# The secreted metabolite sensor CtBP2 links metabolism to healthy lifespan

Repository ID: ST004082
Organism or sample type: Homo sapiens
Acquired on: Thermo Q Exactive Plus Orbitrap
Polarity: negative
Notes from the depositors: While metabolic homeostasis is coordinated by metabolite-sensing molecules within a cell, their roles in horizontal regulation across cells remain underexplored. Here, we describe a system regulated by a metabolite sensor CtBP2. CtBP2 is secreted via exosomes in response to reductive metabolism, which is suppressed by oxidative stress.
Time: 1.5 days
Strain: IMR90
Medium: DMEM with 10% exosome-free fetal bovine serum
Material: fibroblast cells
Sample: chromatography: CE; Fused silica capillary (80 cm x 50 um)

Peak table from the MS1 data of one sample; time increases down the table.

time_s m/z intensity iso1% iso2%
438 104.756 5.5e3 - -
438 104.757 5.3e3 - -
439 807.098 1.1e5 31 -
439 686.051 1.5e4 - -
439 75.561 1.4e4 - -
439 760.111 9.4e3 - -
439 731.102 9.0e3 - -
439 698.087 5.9e3 - -
439 905.075 2.6e4 49 -
439 260.023 2.5e4 - -
439 154.947 7.8e3 - -
440 468.129 7.5e3 - -
440 235.039 5.0e3 - -
440 292.923 1.1e5 - -
440 108.996 4.5e4 - -
440 174.947 4.2e4 - -
440 334.879 9.1e3 - -
440 173.057 9.1e3 - -
440 236.902 8.7e3 - -
440 216.928 7.9e3 - -
440 254.913 5.1e3 - -
441 390.900 4.3e4 - -
441 488.877 2.0e4 - -
441 76.970 1.7e4 - -
441 610.799 1.3e4 - -
441 512.822 1.3e4 - -
441 586.854 7.2e3 - -
441 412.882 5.2e3 - -
442 143.108 1.5e4 - -
442 176.056 1.9e4 - -
442 997.982 9.5e3 - -
443 901.008 5.7e3 - -
443 824.009 5.6e3 - -
444 802.028 1.1e5 - -
444 160.061 3.3e4 - -
444 350.527 2.5e4 - -
444 726.032 1.6e4 - -
444 98.974 9.0e3 - -
444 192.033 6.1e3 - -
444 682.014 6.0e4 14 -
